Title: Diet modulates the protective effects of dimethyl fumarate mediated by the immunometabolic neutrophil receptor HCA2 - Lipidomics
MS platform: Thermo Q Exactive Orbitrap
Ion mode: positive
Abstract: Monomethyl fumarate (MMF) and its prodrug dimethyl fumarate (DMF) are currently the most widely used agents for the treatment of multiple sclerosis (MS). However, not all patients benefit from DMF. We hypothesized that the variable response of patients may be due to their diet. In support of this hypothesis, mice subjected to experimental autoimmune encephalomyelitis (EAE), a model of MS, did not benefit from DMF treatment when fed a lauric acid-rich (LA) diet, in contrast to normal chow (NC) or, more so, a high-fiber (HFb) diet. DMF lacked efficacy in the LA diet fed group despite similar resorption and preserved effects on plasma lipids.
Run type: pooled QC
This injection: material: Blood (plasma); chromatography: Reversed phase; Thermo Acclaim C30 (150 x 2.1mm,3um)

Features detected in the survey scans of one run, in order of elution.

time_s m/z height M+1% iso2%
1085 1443.271 2.3e5 90 -
1085 888.710 1.9e5 66 -
1085 893.665 1.8e5 56 -
1085 862.710 1.6e5 61 -
1086 793.632 4.0e6 55 16
1086 788.677 3.9e6 53 16
1086 891.705 8.7e5 64 -
1086 657.580 8.5e5 47 9
1086 912.766 8.2e5 64 -
1086 886.751 5.7e5 61 -
1086 721.579 5.2e5 42 -
1086 699.596 4.6e5 46 16
1086 809.608 4.1e5 - -
1086 843.734 3.6e5 50 14
1086 771.651 2.1e5 41 -
1088 846.695 6.5e5 55 16
1088 837.656 2.6e5 51 -
1090 711.569 9.6e5 53 15
1091 703.586 2.4e6 45 12
1091 698.630 1.5e6 49 10
1091 481.426 3.5e5 31 -
1091 719.560 2.0e5 44 -
1091 507.441 1.8e5 34 -
1093 817.633 2.3e6 56 19
1093 812.678 2.0e6 62 -
1093 1069.351 1.4e6 86 58
1093 872.711 1.1e6 55 16
1093 729.601 1.0e6 47 12
1093 724.646 6.9e5 50 17
1093 833.608 3.3e5 62 28
1095 1068.351 1.3e6 - -
1095 961.668 3.2e5 68 30
1095 838.693 3.1e5 58 -
1095 1014.789 2.4e5 68 -
1097 940.742 1.8e6 65 22
1097 945.695 1.8e6 67 24
1097 893.720 8.5e5 - -
1097 920.740 7.1e5 - -
1097 889.769 3.9e5 - -
1097 843.648 3.2e5 60 -
1098 1202.336 1.9e6 116 -
1098 995.711 7.5e5 77 26
1098 990.753 7.5e5 74 27
1098 1040.767 3.5e5 78 -
1098 1045.725 3.4e5 79 29
1098 914.725 3.0e5 64 -
1098 919.680 2.9e5 68 -
1098 967.760 2.1e5 46 20
1102 674.642 2.3e6 50 11
1102 652.660 1.8e6 47 11
1102 939.704 7.0e5 - -
1102 888.765 6.6e5 - -
1102 934.750 6.1e5 63 25
1102 846.731 4.3e5 57 -
1102 634.649 3.6e5 40 -
1102 622.649 2.7e5 53 -
1102 862.749 1.9e5 60 -
1104 864.707 1.8e6 60 22
1104 890.780 3.8e5 57 -
1104 603.441 2.3e5 39 -
1104 671.504 2.1e5 49 -
1104 755.616 2.0e5 56 -
1104 1469.262 1.9e5 106 -
1105 833.583 2.1e6 58 23
1105 869.663 1.6e6 61 21
1105 854.676 1.2e6 60 14
1105 840.684 8.6e5 67 25
1105 1612.232 8.4e5 131 81
1105 853.681 6.3e5 - -
1105 869.721 4.4e5 - -
1105 713.550 3.8e5 62 -
1105 777.618 3.8e5 54 -
1105 885.637 2.5e5 51 -
1105 645.487 2.0e5 57 -
1105 566.889 1.9e5 - -
1105 750.661 1.9e5 49 -
1105 718.668 1.7e5 33 -
1107 881.758 3.6e5 - -
1107 941.805 2.5e5 - -
1109 967.818 5.1e5 63 -
1110 646.649 6.7e5 48 14
1110 1012.769 2.4e5 70 -
1110 1034.753 1.8e5 71 -
1112 793.632 2.9e6 55 -
1112 686.642 1.4e6 51 13
1112 687.569 6.6e5 45 -
1112 990.790 4.0e5 70 -
1112 664.660 3.4e5 44 -
1112 908.734 3.0e5 55 -
1112 913.691 2.4e5 57 -
1113 788.675 2.5e6 52 15
1113 987.683 1.3e6 68 30
1113 937.668 3.1e5 - -
1113 809.608 2.9e5 - -
1113 444.929 1.9e5 - -
1113 634.876 1.6e5 - -
1115 971.709 8.2e6 68 25
1115 921.693 2.4e6 62 -
1115 895.678 2.3e6 62 -
1115 933.906 4.8e5 65 -
1115 820.651 4.0e5 - -
1115 911.652 3.3e5 - -
1117 1016.766 2.0e6 76 30
1117 1021.725 1.2e6 74 -
1117 1667.319 8.1e5 - -
1117 1888.515 4.3e5 - -
1117 383.330 3.3e5 - -
1119 890.722 3.7e6 77 -
1119 859.696 5.6e5 - -
1121 733.573 7.7e6 54 19
1121 759.588 6.4e6 45 19
1121 1459.283 5.4e6 93 55
1121 916.737 5.3e6 79 25
1121 785.585 3.1e6 71 -
1121 753.669 2.2e6 75 32
1121 1428.182 2.1e6 105 54
1121 1454.197 1.9e6 103 62
1121 779.686 1.6e6 - -
1121 914.779 1.5e6 72 -
1121 721.633 1.5e6 69 -
1121 888.764 1.2e6 73 46
1121 1142.366 1.1e6 92 105
1121 780.678 1.1e6 45 -
1121 1480.207 1.0e6 64 74
1121 893.718 1.0e6 67 -
1121 921.562 8.9e5 56 -
1121 802.574 8.4e5 40 -
1121 940.736 8.1e5 - -
1121 989.548 7.7e5 58 -
1121 910.747 6.9e5 60 -
1121 854.743 6.8e5 69 -
1121 853.574 5.4e5 - -
1121 828.592 5.2e5 - -
1121 726.658 4.5e5 - -
1121 960.762 4.4e5 - -
1121 768.698 4.1e5 - -
1121 938.549 4.0e5 - -
1121 962.772 3.3e5 - -
1123 840.705 6.7e6 76 19
1123 493.424 5.3e6 37 -
1123 549.486 3.6e6 41 -
1123 1276.350 3.3e6 108 -
1123 712.593 2.1e6 - -
1123 811.600 1.6e6 54 -
1123 1281.347 9.5e5 38 -
1123 717.546 8.8e5 - -
1123 775.557 8.1e5 - -
1123 897.750 7.8e5 52 44
1123 1540.269 7.3e5 106 -
1123 892.794 6.6e5 32 -
1123 1616.301 5.8e5 81 87
1123 947.577 5.5e5 - -
1123 1015.564 3.8e5 - -
1123 879.590 3.3e5 - -
1123 607.389 3.2e5 - -
1123 783.570 2.8e5 - -
1123 1083.550 2.6e5 - -
1125 845.661 2.1e6 69 21
1125 524.475 1.3e6 24 -
1125 918.810 5.8e5 49 -
1125 923.764 5.3e5 74 -
1125 871.735 4.8e5 - -
1125 1354.203 4.7e5 109 -
1125 1566.284 4.0e5 - -
1127 465.393 7.8e5 36 -
1127 685.611 3.0e5 - -
1127 875.711 2.8e5 - -
1127 1130.868 2.4e5 - -
1130 547.471 5.3e6 39 -
1130 1490.255 3.2e6 108 55
1130 1516.271 2.2e6 98 54
1130 1642.316 5.7e5 128 -
1130 884.733 4.5e5 - -
1130 1692.330 4.5e5 97 -
1130 889.688 3.9e5 - -
1130 1668.329 3.9e5 105 77
1130 806.697 3.5e5 - -
1130 648.890 1.8e5 - -
1132 785.604 2.5e6 54 28
1132 814.690 1.6e6 67 -
1132 819.645 1.1e6 53 -
1132 1694.346 1.0e6 107 60
1132 636.664 7.3e5 - -
1132 1542.285 6.6e5 127 64
1132 577.518 5.3e5 46 -
1132 1744.365 4.8e5 151 -
1132 647.502 4.2e5 53 -
1132 805.702 4.1e5 - -
1132 1873.427 3.3e5 - -
1132 598.489 2.0e5 - -
1132 862.747 1.8e5 - -
1135 795.645 8.5e6 53 15
1135 963.681 2.2e6 65 29
1135 1013.697 2.0e6 77 47
1135 633.578 1.1e6 52 -
1135 601.517 1.0e6 42 -
1135 575.502 8.3e5 44 -
1135 659.593 8.2e5 45 -
1135 491.408 7.0e5 42 -
1135 811.621 6.3e5 - -
